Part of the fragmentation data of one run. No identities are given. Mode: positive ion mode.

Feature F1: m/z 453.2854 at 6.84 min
peak_list <- data.frame(mz = c(89.0623, 152.0632, 161.0684, 174.0759, 196.0903, 218.1033, 227.2052, 228.2090, 233.0727, 251.0865, 277.1025, 450.2753, 450.7791, 453.2835),
  abundance = c(7, 6, 9, 15, 18, 10, 100, 17, 7, 7, 6, 19, 15, 23))

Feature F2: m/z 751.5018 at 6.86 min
peak_list <- data.frame(mz = c(227.2061, 228.2097, 749.4670, 749.9697, 751.5013),
  abundance = c(2, 2, 1, 1, 100))

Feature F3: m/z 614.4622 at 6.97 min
peak_list <- data.frame(mz = c(89.0621, 133.0888, 177.1163, 227.2060, 228.2094, 229.2127),
  abundance = c(3, 3, 2, 100, 17, 1))

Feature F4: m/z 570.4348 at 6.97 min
peak_list <- data.frame(mz = c(89.0625, 133.0895, 227.2060, 228.2093, 229.2120, 347.1182, 375.2075, 567.2324, 568.2363),
  abundance = c(2, 3, 100, 17, 1, 1, 1, 4, 2))

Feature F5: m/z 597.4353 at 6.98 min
peak_list <- data.frame(mz = c(89.0624, 133.0895, 227.2058, 228.2091, 229.2126, 595.3708, 595.8725),
  abundance = c(3, 3, 100, 16, 1, 11, 8))

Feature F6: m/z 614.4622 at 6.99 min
peak_list <- data.frame(mz = c(89.0620, 133.0885, 177.1164, 227.2057, 228.2097, 229.2118),
  abundance = c(3, 4, 1, 100, 18, 1))

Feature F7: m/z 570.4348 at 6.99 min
peak_list <- data.frame(mz = c(89.0626, 133.0887, 177.1167, 227.2058, 228.2094, 229.2126, 567.2333),
  abundance = c(2, 3, 1, 100, 17, 2, 2))

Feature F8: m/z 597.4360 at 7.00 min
peak_list <- data.frame(mz = c(89.0619, 133.0890, 227.2058, 228.2094, 229.2124, 595.3751, 595.8731),
  abundance = c(2, 3, 100, 16, 1, 11, 5))

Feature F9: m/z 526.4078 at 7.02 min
peak_list <- data.frame(mz = c(89.0625, 133.0886, 227.2056, 228.2093, 229.2128, 331.1800, 341.3119, 342.3152),
  abundance = c(1, 2, 100, 16, 2, 2, 4, 1))

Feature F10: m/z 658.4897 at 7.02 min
peak_list <- data.frame(mz = c(89.0616, 133.0888, 177.1155, 227.2057, 228.2086, 229.2116, 655.4051, 658.4927),
  abundance = c(3, 5, 3, 100, 17, 1, 1, 1))

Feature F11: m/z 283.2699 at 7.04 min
peak_list <- data.frame(mz = c(69.0716, 81.0722, 83.0878, 93.0722, 95.0883, 97.0674, 97.1032, 107.0881, 109.1043, 111.0826, 121.1033, 135.1202, 149.1354, 163.1513),
  abundance = c(40, 59, 55, 90, 94, 54, 59, 100, 59, 30, 95, 95, 76, 36))

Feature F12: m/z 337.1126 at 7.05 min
peak_list <- data.frame(mz = c(95.0887, 98.9878, 123.0814, 145.0204, 149.1341, 251.0897, 259.1288, 321.2169, 322.2234, 335.1855, 337.1093),
  abundance = c(13, 16, 14, 13, 11, 25, 12, 100, 14, 21, 53))

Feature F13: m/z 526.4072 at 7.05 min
peak_list <- data.frame(mz = c(89.0616, 123.0451, 133.0887, 155.0148, 173.0259, 184.0775, 227.2061, 228.2097, 229.2090, 331.1801, 341.3134, 342.3163, 354.3083),
  abundance = c(1, 1, 2, 3, 1, 2, 100, 18, 1, 2, 12, 4, 1))

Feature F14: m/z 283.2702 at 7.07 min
peak_list <- data.frame(mz = c(69.0724, 79.0566, 81.0724, 83.0880, 93.0724, 95.0880, 97.0674, 97.1038, 107.0882, 109.1039, 121.1040, 135.1200, 149.1360, 163.1521),
  abundance = c(44, 34, 55, 73, 83, 78, 48, 58, 90, 49, 86, 100, 67, 37))

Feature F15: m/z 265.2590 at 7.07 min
peak_list <- data.frame(mz = c(69.0720, 79.0567, 81.0720, 83.0882, 93.0726, 95.0878, 97.1037, 107.0879, 109.1037, 121.1039, 135.1194, 149.1356, 247.2468, 265.2579),
  abundance = c(30, 46, 63, 43, 72, 100, 43, 68, 57, 85, 80, 56, 40, 41))

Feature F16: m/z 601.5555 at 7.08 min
peak_list <- data.frame(mz = c(135.1201, 139.1151, 149.1360, 153.1310, 163.1521, 167.1470, 177.1680, 181.1632, 247.2480, 248.2516, 265.2590, 266.2625, 283.2701, 284.2737),
  abundance = c(18, 17, 21, 18, 18, 17, 15, 15, 70, 16, 100, 23, 91, 20))

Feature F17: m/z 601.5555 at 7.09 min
peak_list <- data.frame(mz = c(135.1199, 139.1150, 149.1360, 153.1310, 163.1519, 167.1469, 177.1679, 181.1631, 247.2480, 248.2514, 265.2591, 266.2625, 283.2701, 284.2736),
  abundance = c(20, 18, 23, 20, 21, 18, 16, 15, 73, 16, 100, 23, 88, 19))

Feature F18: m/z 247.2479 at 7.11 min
peak_list <- data.frame(mz = c(79.0565, 81.0723, 91.0568, 93.0723, 95.0878, 107.0887, 109.1040, 121.1037, 135.1192, 149.1364, 154.0766, 163.1533, 177.1701, 247.2478),
  abundance = c(44, 40, 34, 98, 42, 100, 24, 73, 70, 59, 14, 26, 17, 36))

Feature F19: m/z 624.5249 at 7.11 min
peak_list <- data.frame(mz = c(98.9867, 116.9975, 211.1142, 323.2627, 324.2661, 325.2697, 393.9802, 413.9870, 455.9995, 476.0042, 478.0001, 540.0182, 558.0292, 622.0439),
  abundance = c(100, 3, 9, 50, 8, 1, 2, 1, 2, 2, 3, 9, 3, 75))

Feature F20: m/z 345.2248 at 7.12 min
peak_list <- data.frame(mz = c(105.0363, 106.0393, 111.0808, 163.0795, 233.0976, 345.2219),
  abundance = c(100, 12, 4, 57, 7, 13))

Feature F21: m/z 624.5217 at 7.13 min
peak_list <- data.frame(mz = c(98.9866, 116.9972, 211.1140, 323.2615, 324.2662, 393.9795, 413.9866, 456.0003, 476.0057, 478.0002, 540.0181, 541.0201, 558.0305, 622.0433),
  abundance = c(56, 2, 6, 14, 2, 3, 2, 2, 3, 5, 13, 2, 4, 100))

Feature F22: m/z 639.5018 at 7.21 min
peak_list <- data.frame(mz = c(98.9870, 123.0431, 209.0834, 227.2072, 321.2180, 337.1131, 339.2282, 340.2307, 357.2393, 358.2416, 375.2500, 376.2532, 621.1683, 639.4993),
  abundance = c(12, 5, 5, 8, 15, 15, 77, 20, 100, 28, 53, 10, 8, 20))

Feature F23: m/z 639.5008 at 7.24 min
peak_list <- data.frame(mz = c(98.9863, 171.1409, 321.2170, 321.2460, 337.1116, 338.1175, 339.2264, 355.2236, 357.2382, 358.2445, 373.2350, 375.2513, 376.2528, 639.4973),
  abundance = c(20, 17, 15, 23, 18, 11, 61, 23, 100, 14, 25, 47, 14, 23))

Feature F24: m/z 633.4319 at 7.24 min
peak_list <- data.frame(mz = c(98.9853, 123.0453, 197.0820, 255.1245, 283.1253, 337.1105, 338.1149, 355.2276, 373.2368, 630.4678, 631.3805, 631.4722, 631.8812, 633.4326),
  abundance = c(5, 7, 5, 4, 3, 16, 6, 10, 6, 78, 7, 37, 5, 100))

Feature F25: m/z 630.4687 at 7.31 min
peak_list <- data.frame(mz = c(123.0443, 137.0595, 181.0890, 197.0796, 209.0809, 282.2874, 283.2881, 284.2926, 325.2061, 326.2091, 337.1112, 627.4191, 630.4698),
  abundance = c(1, 1, 1, 1, 1, 1, 1, 1, 3, 1, 1, 1, 100))

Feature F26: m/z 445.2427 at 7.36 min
peak_list <- data.frame(mz = c(159.0213, 177.0325, 179.0716, 259.0397, 277.0526, 287.1086, 315.1040, 316.1068, 333.1145, 343.1723, 371.1681, 389.1788, 390.1818, 445.2429),
  abundance = c(5, 5, 33, 27, 4, 10, 38, 6, 22, 11, 8, 48, 10, 100))

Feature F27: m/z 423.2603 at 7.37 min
peak_list <- data.frame(mz = c(106.9921, 134.9869, 152.9981, 154.0013, 162.9825, 163.9855, 180.9934, 181.9972, 182.9977, 199.0044, 237.0570, 255.0674, 311.1311),
  abundance = c(1, 16, 35, 1, 36, 2, 100, 6, 1, 10, 4, 1, 1))

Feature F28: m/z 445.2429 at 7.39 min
peak_list <- data.frame(mz = c(177.0319, 179.0716, 231.0445, 259.0396, 277.0504, 287.1084, 315.1036, 316.1060, 333.1147, 343.1725, 371.1669, 389.1776, 390.1830, 445.2422),
  abundance = c(6, 39, 6, 32, 6, 10, 42, 5, 22, 10, 8, 49, 10, 100))

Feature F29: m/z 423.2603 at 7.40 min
peak_list <- data.frame(mz = c(106.9919, 134.9870, 152.9977, 154.0007, 162.9823, 163.9864, 180.9933, 181.9972, 182.9975, 199.0041, 237.0575),
  abundance = c(2, 18, 40, 2, 38, 2, 100, 4, 1, 11, 3))

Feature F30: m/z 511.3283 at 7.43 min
peak_list <- data.frame(mz = c(98.9859, 123.0426, 133.0885, 157.0182, 196.0900, 227.2054, 228.2088, 255.2373, 256.2403, 469.3230, 508.3173, 508.8145, 509.3210, 511.3292),
  abundance = c(5, 3, 3, 3, 3, 100, 14, 47, 9, 3, 6, 3, 3, 58))

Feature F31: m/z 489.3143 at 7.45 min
peak_list <- data.frame(mz = c(89.0613, 174.0762, 196.0903, 209.0825, 227.2050, 233.0738, 255.2373, 256.2415, 277.1007, 486.3044, 486.8040, 487.3310, 487.3681, 489.3120),
  abundance = c(7, 11, 7, 5, 30, 4, 100, 23, 4, 14, 5, 12, 10, 99))

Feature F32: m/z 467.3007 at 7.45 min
peak_list <- data.frame(mz = c(109.1038, 133.0891, 174.0758, 196.0894, 218.1026, 227.2063, 228.2088, 251.0847, 255.2370, 256.2395, 464.2914, 464.7961, 465.2915, 467.3000),
  abundance = c(4, 5, 12, 10, 6, 49, 6, 6, 100, 17, 21, 13, 7, 72))

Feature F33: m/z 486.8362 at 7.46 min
peak_list <- data.frame(mz = c(89.0617, 157.0201, 161.0661, 174.0739, 181.0870, 189.0498, 196.0909, 209.0829, 240.1209, 255.2366, 256.2404, 413.2601, 485.2868, 485.3187),
  abundance = c(8, 6, 7, 5, 5, 6, 10, 4, 6, 100, 21, 18, 16, 15))

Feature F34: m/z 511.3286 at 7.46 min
peak_list <- data.frame(mz = c(89.0626, 98.9866, 123.0437, 137.0987, 181.0889, 195.0932, 197.0797, 209.0837, 227.2054, 228.2094, 255.2371, 256.2398, 277.1024, 511.3279),
  abundance = c(7, 25, 10, 5, 4, 6, 4, 5, 100, 7, 36, 7, 5, 45))

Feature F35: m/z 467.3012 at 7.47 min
peak_list <- data.frame(mz = c(109.1033, 174.0759, 196.0895, 207.0578, 218.1030, 227.2052, 228.2081, 255.2370, 256.2416, 262.1273, 464.2914, 464.7898, 465.2962, 467.3004),
  abundance = c(7, 11, 18, 7, 12, 100, 12, 93, 22, 6, 24, 15, 8, 71))

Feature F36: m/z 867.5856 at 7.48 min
peak_list <- data.frame(mz = c(133.0885, 255.2374, 256.2410, 257.2437, 445.2432, 867.5849),
  abundance = c(1, 5, 4, 1, 1, 100))

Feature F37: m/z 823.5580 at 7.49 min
peak_list <- data.frame(mz = c(255.2373, 256.2410, 257.2456, 823.5575),
  abundance = c(4, 3, 1, 100))

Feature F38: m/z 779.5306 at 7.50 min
peak_list <- data.frame(mz = c(255.2374, 256.2411, 257.2432, 779.5308),
  abundance = c(3, 2, 1, 100))

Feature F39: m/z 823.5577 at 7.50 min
peak_list <- data.frame(mz = c(255.2375, 256.2414, 257.2431, 823.5576),
  abundance = c(4, 3, 1, 100))

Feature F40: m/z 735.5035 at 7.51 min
peak_list <- data.frame(mz = c(255.2376, 256.2407, 735.5034),
  abundance = c(2, 1, 100))

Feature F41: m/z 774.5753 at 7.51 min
peak_list <- data.frame(mz = c(89.0620, 133.0889, 177.1156, 255.2375, 256.2408, 257.2433, 299.2649, 387.3181, 757.5458, 774.5732),
  abundance = c(4, 8, 3, 100, 19, 2, 2, 1, 2, 4))

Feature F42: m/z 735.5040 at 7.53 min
peak_list <- data.frame(mz = c(255.2377, 256.2409, 257.2435, 735.5037),
  abundance = c(2, 2, 1, 100))

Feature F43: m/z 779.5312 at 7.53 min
peak_list <- data.frame(mz = c(255.2371, 256.2410, 257.2435, 779.5305),
  abundance = c(4, 3, 1, 100))

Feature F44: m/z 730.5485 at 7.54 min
peak_list <- data.frame(mz = c(89.0622, 133.0891, 177.1159, 255.2376, 256.2410, 257.2440, 299.2642, 713.5168, 730.5471),
  abundance = c(3, 6, 3, 100, 18, 2, 1, 1, 2))

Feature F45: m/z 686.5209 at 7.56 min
peak_list <- data.frame(mz = c(89.0622, 133.0886, 177.1161, 255.2374, 256.2409, 257.2436, 299.2651, 669.4915, 686.5187),
  abundance = c(3, 5, 2, 100, 19, 2, 1, 1, 1))

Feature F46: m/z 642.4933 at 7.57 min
peak_list <- data.frame(mz = c(89.0622, 133.0888, 177.1157, 255.2374, 256.2410, 257.2435),
  abundance = c(2, 4, 2, 100, 20, 2))

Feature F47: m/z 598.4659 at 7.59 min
peak_list <- data.frame(mz = c(89.0617, 133.0887, 177.1153, 255.2372, 256.2408, 257.2430),
  abundance = c(2, 3, 1, 100, 19, 2))

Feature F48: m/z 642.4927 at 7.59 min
peak_list <- data.frame(mz = c(89.0620, 133.0883, 177.1153, 255.2369, 256.2408, 257.2424),
  abundance = c(2, 4, 1, 100, 20, 2))

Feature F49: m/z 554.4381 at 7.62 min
peak_list <- data.frame(mz = c(89.0619, 133.0887, 255.2372, 256.2403, 257.2429),
  abundance = c(2, 2, 100, 20, 2))

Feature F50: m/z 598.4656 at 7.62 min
peak_list <- data.frame(mz = c(89.0619, 133.0883, 255.2370, 256.2405, 257.2428),
  abundance = c(2, 3, 100, 19, 2))

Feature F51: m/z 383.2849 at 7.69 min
peak_list <- data.frame(mz = c(95.0871, 121.0642, 121.1031, 123.0443, 137.0588, 163.1143, 181.0843, 193.0906, 197.0781, 209.0830, 237.1179, 255.1236, 381.1959, 383.2841),
  abundance = c(6, 10, 5, 12, 5, 5, 5, 8, 5, 5, 5, 6, 5, 100))

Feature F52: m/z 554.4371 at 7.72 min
peak_list <- data.frame(mz = c(89.0617, 95.0878, 123.0449, 123.0837, 133.0891, 227.2056, 237.1129, 249.1141, 251.1318, 255.2369, 256.2411, 257.2436, 295.1224),
  abundance = c(2, 1, 2, 1, 2, 3, 1, 1, 1, 100, 20, 2, 1))

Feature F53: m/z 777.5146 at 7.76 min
peak_list <- data.frame(mz = c(113.0620, 123.0425, 137.0597, 171.1424, 172.1439, 181.0881, 184.0779, 211.0975, 223.0983, 255.1254, 255.2375, 451.2798, 775.5090, 777.5144),
  abundance = c(1, 1, 1, 5, 2, 1, 2, 1, 1, 1, 1, 2, 1, 100))

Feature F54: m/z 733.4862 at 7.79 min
peak_list <- data.frame(mz = c(123.0447, 123.0800, 137.0611, 171.1407, 172.1441, 173.1468, 181.0877, 184.0800, 197.0837, 209.0822, 255.2375, 341.1662, 731.4706, 733.4851),
  abundance = c(1, 1, 1, 4, 3, 1, 1, 1, 1, 1, 1, 1, 1, 100))

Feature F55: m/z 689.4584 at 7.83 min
peak_list <- data.frame(mz = c(123.0433, 171.1410, 172.1444, 173.1466, 181.0867, 255.2362, 367.2019, 545.3411, 687.4465, 687.5003, 689.4582),
  abundance = c(1, 3, 2, 1, 1, 1, 1, 1, 1, 1, 100))

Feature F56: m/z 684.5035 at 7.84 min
peak_list <- data.frame(mz = c(123.0445, 143.1078, 171.1410, 172.1443, 199.1723, 209.0818, 223.0991, 227.2044, 255.1272, 255.2410, 351.2509, 353.2732, 367.2058, 684.4979),
  abundance = c(3, 2, 100, 12, 5, 3, 2, 3, 2, 2, 1, 2, 4, 4))

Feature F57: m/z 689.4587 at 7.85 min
peak_list <- data.frame(mz = c(123.0442, 123.0837, 137.0601, 171.1426, 172.1440, 181.0865, 197.0816, 255.1240, 255.2381, 329.1667, 367.1976, 687.4417, 687.4842, 689.4598),
  abundance = c(3, 1, 2, 3, 2, 2, 2, 1, 1, 1, 1, 3, 2, 100))

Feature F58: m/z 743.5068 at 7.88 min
peak_list <- data.frame(mz = c(123.0450, 133.0887, 137.0601, 181.0866, 197.0851, 269.2550, 307.2671, 308.2708, 743.5068),
  abundance = c(1, 1, 1, 1, 1, 1, 1, 1, 100))

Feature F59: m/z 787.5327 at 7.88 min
peak_list <- data.frame(mz = c(89.0624, 123.0438, 133.0884, 137.0593, 181.0856, 184.0773, 195.0993, 197.0833, 237.1147, 255.2373, 256.2448, 307.2692, 308.2722, 787.5342),
  abundance = c(1, 2, 1, 1, 1, 4, 1, 2, 1, 2, 1, 1, 1, 100))

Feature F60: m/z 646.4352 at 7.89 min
peak_list <- data.frame(mz = c(123.0441, 179.0714, 193.0874, 195.1044, 197.0847, 209.0834, 221.1215, 255.1243, 307.2702, 337.1089, 343.2039, 361.2089, 501.3159, 646.4352),
  abundance = c(8, 3, 4, 4, 4, 4, 3, 3, 8, 7, 10, 4, 3, 100))

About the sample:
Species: Homo sapiens
Instrument: maXis
Material: infant stool
Method: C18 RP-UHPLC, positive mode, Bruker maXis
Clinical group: preterm infant
Project: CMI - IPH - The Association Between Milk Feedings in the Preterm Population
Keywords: human, preterm infant, breastmilk, fecal, IPH
MassIVE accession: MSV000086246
